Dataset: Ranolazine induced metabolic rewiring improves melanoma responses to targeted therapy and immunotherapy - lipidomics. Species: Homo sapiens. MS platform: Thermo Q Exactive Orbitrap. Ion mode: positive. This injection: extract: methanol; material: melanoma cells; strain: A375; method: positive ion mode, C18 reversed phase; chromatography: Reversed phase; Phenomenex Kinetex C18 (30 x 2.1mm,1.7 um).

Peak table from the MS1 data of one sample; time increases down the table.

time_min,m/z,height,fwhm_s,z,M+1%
0.11,357.191,1.2e4,5,-,-
0.11,199.076,1.1e4,5,-,-
0.23,358.774,2.7e5,8,-,-
0.23,150.014,2.0e5,8,-,-
0.25,353.266,2.5e5,7,-,-
0.25,287.993,2.5e5,10,-,-
0.27,249.061,2.9e5,6,-,-
0.27,225.034,2.7e5,8,-,-
0.29,450.002,2.9e5,6,-,-
0.29,528.835,2.4e5,8,-,-
0.29,306.889,2.4e5,5,-,-
0.31,168.964,2.9e5,7,-,-
0.31,204.967,2.7e5,5,-,-
0.31,182.902,2.5e5,6,-,-
0.31,136.940,2.4e5,6,-,-
0.33,322.844,2.9e5,5,-,-
0.33,219.101,2.7e5,7,-,-
0.33,196.878,2.2e5,7,-,-
0.35,564.196,2.8e5,5,-,-
0.35,734.316,2.3e5,5,-,-
0.37,264.014,1.7e5,5,-,-
0.37,384.968,1.2e5,7,-,-
0.39,460.270,1.7e5,7,-,-
0.39,215.125,1.1e5,22,-,-
0.39,428.037,8.2e4,23,-,-
0.41,344.984,1.8e5,19,-,-
0.41,529.985,1.7e5,12,-,-
0.41,331.076,1.0e5,6,-,-
0.41,156.077,9.0e4,12,-,-
0.43,247.004,1.1e5,16,-,-
0.43,551.967,1.1e5,9,-,-
0.45,148.060,2.4e5,11,-,-
0.45,212.043,8.8e4,15,-,-
0.45,295.152,7.5e4,19,-,-
0.45,664.997,7.0e4,6,-,-
0.45,426.988,6.9e4,13,-,-
0.45,263.142,6.6e4,6,-,-
0.45,450.019,6.5e4,7,-,-
0.45,182.081,5.1e4,6,-,-
0.45,409.220,4.8e4,11,-,-
0.47,262.982,1.5e5,20,-,-
0.47,603.322,1.4e5,9,1,42
0.47,239.089,6.8e4,18,-,-
0.47,140.068,6.7e4,16,-,-
0.47,425.136,6.4e4,9,-,-
0.47,323.147,6.0e4,17,-,-
0.47,195.147,5.2e4,17,-,-
0.47,168.136,4.7e4,15,-,-
0.47,249.110,4.2e4,14,-,-
0.49,623.420,2.6e5,11,1,45
0.49,435.168,1.7e5,8,1,24
0.49,335.125,1.1e5,20,-,-
0.49,299.222,8.5e4,11,-,-
0.49,377.115,8.5e4,8,-,-
0.49,484.976,8.4e4,28,-,-
0.49,317.115,7.1e4,15,-,-
0.49,267.121,6.3e4,15,-,-
0.49,508.990,5.1e4,10,-,-
0.49,309.168,5.1e4,14,-,-
0.49,299.158,4.9e4,6,-,-
0.49,369.189,4.8e4,20,-,-
0.49,265.105,4.2e4,15,-,-
0.49,299.110,3.9e4,15,-,-
0.49,222.005,3.9e4,25,-,-
0.51,359.240,1.9e5,8,-,-
0.51,413.267,1.4e5,10,-,-
0.51,329.006,1.1e5,16,-,-
0.51,261.110,1.0e5,15,-,-
0.51,228.233,8.9e4,26,-,-
0.51,251.125,7.0e4,19,-,-
0.51,337.198,6.4e4,18,-,-
0.51,375.214,6.4e4,8,-,-
0.51,325.163,6.1e4,18,-,-
0.51,392.288,5.3e4,19,-,-
0.51,309.131,5.3e4,13,-,-
0.51,279.121,5.0e4,14,-,-
0.51,283.115,3.3e4,14,-,-
0.51,367.211,3.2e4,17,-,-
0.51,335.220,3.2e4,10,-,-
0.53,399.347,1.6e5,18,-,-
0.53,425.287,1.1e5,9,-,-
0.53,421.328,6.0e4,8,-,-
0.53,199.181,3.1e4,65,-,-
0.53,156.042,3.0e4,10,-,-
0.53,445.233,2.7e4,60,-,-
0.55,508.004,2.3e5,35,-,-
0.55,420.332,1.3e5,19,-,-
0.55,188.176,4.6e4,24,-,-
0.55,699.256,2.5e4,62,-,-
0.55,299.185,2.5e4,45,-,-
0.55,186.149,2.5e4,82,-,-
0.57,128.107,2.1e5,142,-,-
0.57,313.238,9.9e4,12,-,-
0.57,171.138,6.6e4,28,-,-
0.57,473.265,3.2e4,10,-,-
0.60,348.071,3.6e4,55,-,-
0.60,158.118,3.0e4,84,-,-
0.60,218.108,2.7e4,17,-,-
0.60,342.309,2.0e4,31,-,-
0.62,521.229,2.0e5,8,1,28
0.62,165.051,1.3e5,70,-,-
0.62,501.132,5.1e4,10,-,-
0.62,480.202,4.0e4,8,-,-
0.62,158.165,3.4e4,27,-,-
0.62,356.077,2.4e4,38,-,-
0.62,272.259,2.3e4,12,-,-
0.62,483.993,2.0e4,21,-,-
0.62,134.118,1.8e4,48,-,-
0.62,172.153,1.7e4,18,-,-
0.64,353.342,1.8e4,23,-,-
0.66,391.849,2.0e4,9,-,-
0.66,452.323,1.5e4,14,-,-
0.68,502.826,3.1e4,27,-,-
0.68,136.062,1.7e4,27,-,-
0.70,369.867,4.8e4,34,-,-
0.70,210.085,1.4e4,8,-,-
0.73,398.841,2.5e4,35,-,-
0.73,489.827,1.7e4,10,-,-
0.73,172.097,1.4e4,16,-,-
0.73,212.165,1.2e4,9,-,-
0.75,642.375,3.4e4,5,-,-
0.75,146.118,2.2e4,56,-,-
0.75,202.144,1.6e4,12,-,-
0.77,1006.353,8.4e4,6,-,-
0.77,759.223,1.4e4,18,-,-
0.77,240.925,1.3e4,13,-,-
0.79,199.002,4.3e4,78,-,-
0.79,249.908,2.8e4,56,-,-
0.79,348.311,2.2e4,23,-,-
0.79,360.320,1.7e4,21,-,-
0.79,626.236,1.6e4,19,-,-
0.81,142.035,2.8e4,57,-,-
0.81,311.258,2.7e4,51,-,-
0.81,376.343,1.9e4,12,-,-
0.83,698.256,3.9e4,83,-,-
0.83,347.885,2.4e4,38,-,-
0.83,369.263,1.8e4,19,-,-
0.83,628.195,1.6e4,10,-,-
0.86,1032.369,5.4e4,6,-,-
0.86,225.108,4.1e4,65,-,-
0.86,329.269,3.9e4,32,-,-
0.86,278.181,1.4e4,21,-,-
0.88,221.118,6.9e4,17,-,-
0.88,294.207,6.4e4,9,-,-
0.88,367.247,3.0e4,47,-,-
0.88,167.049,2.1e4,32,-,-
0.90,199.999,3.2e4,78,-,-
0.90,203.107,2.1e4,10,-,-
0.90,454.845,1.3e4,10,-,-
0.92,181.029,1.6e5,75,-,-
0.92,328.257,2.3e4,29,-,-
0.92,700.255,2.0e4,26,-,-
0.94,304.300,3.9e4,53,-,-
0.94,166.052,1.8e4,26,-,-
0.94,201.063,1.6e4,19,-,-
0.96,177.044,3.0e4,78,-,-
0.96,345.264,2.3e4,13,-,-
0.96,153.103,1.6e4,22,-,-
0.96,183.062,1.5e4,14,-,-
0.96,225.196,1.4e4,19,-,-
0.99,447.181,2.7e5,8,1,33
0.99,464.208,1.3e5,8,1,34
0.99,534.286,5.5e4,6,1,36
0.99,685.204,1.8e4,21,-,-
0.99,329.196,1.7e4,51,-,-
0.99,235.097,1.6e4,6,-,-
0.99,238.015,1.4e4,18,-,-
1.01,176.140,3.1e4,69,-,-
1.01,316.285,3.1e4,16,-,-
1.01,192.074,1.4e4,23,-,-
1.01,127.076,1.4e4,12,-,-
1.03,372.311,1.2e5,5,-,-
1.03,241.086,4.1e4,82,-,-
1.03,254.248,3.1e4,7,-,-
1.03,758.222,2.2e4,49,-,-
1.03,200.023,2.1e4,52,-,-
1.03,334.886,1.8e4,44,-,-
1.03,476.286,1.3e4,6,-,-
1.05,616.464,5.3e4,5,-,-
1.05,660.490,3.1e4,9,-,-
1.05,156.139,2.4e4,77,-,-
1.05,219.211,2.0e4,42,-,-
1.05,404.265,1.7e4,10,-,-
1.05,202.144,1.4e4,8,-,-
1.07,140.002,1.2e5,82,-,-
1.07,572.437,7.4e4,7,-,-
1.07,161.066,2.4e4,57,-,-
1.07,129.111,2.0e4,40,-,-
1.09,528.411,9.0e4,7,-,-
1.09,186.080,3.3e4,77,-,-
1.09,272.259,2.4e4,46,-,-
1.09,156.102,2.3e4,58,-,-
1.09,388.254,2.1e4,17,-,-
1.09,362.290,1.9e4,23,-,-
1.09,218.070,1.7e4,16,-,-
1.09,263.201,1.6e4,12,-,-
1.12,484.385,1.1e5,7,-,-
1.12,468.309,1.1e5,8,-,-
1.12,173.133,1.7e4,14,-,-
1.12,501.282,1.6e4,7,-,-
